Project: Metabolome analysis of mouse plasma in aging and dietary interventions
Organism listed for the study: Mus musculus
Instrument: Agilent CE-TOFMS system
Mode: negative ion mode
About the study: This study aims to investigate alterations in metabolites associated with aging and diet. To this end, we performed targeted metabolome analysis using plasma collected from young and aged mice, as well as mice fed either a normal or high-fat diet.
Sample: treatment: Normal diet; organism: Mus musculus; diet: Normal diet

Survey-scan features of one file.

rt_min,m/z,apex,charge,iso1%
17.09,59.392,3.4e4,-,-
17.12,59.509,2.2e4,-,-
17.13,231.064,9.9e4,-,-
17.14,59.231,6.3e4,-,-
17.19,119.301,3.1e4,-,-
17.23,59.240,5.4e4,-,-
17.27,59.478,2.2e4,-,-
17.28,105.021,3.6e4,-,-
17.29,119.313,3.1e4,-,-
17.35,59.280,5.1e4,-,-
17.35,59.307,4.3e4,-,-
17.38,119.236,4.2e4,-,-
17.38,59.392,3.1e4,-,-
17.38,119.326,2.9e4,-,-
17.52,119.243,4.2e4,-,-
17.55,119.236,4.2e4,-,-
17.55,59.509,2.2e4,-,-
17.60,119.440,2.2e4,-,-
17.61,59.231,6.3e4,-,-
17.61,59.307,4.3e4,-,-
17.63,119.326,3.0e4,-,-
17.71,119.242,4.1e4,-,-
17.73,119.199,5.5e4,-,-
17.76,59.293,5.1e4,-,-
17.76,119.301,3.2e4,-,-
17.76,119.326,2.9e4,-,-
17.78,59.509,2.5e4,-,-
17.81,119.204,5.4e4,-,-
17.97,59.392,3.1e4,-,-
18.00,119.199,5.5e4,-,-
18.01,105.018,3.6e4,-,-
18.06,59.478,2.3e4,-,-
18.07,59.293,5.3e4,-,-
18.13,59.240,5.6e4,-,-
18.13,59.509,2.2e4,-,-
18.19,119.242,4.1e4,-,-
18.19,119.313,3.1e4,-,-
18.26,105.017,3.6e4,1,6
18.30,119.199,5.4e4,-,-
18.30,119.236,4.0e4,-,-
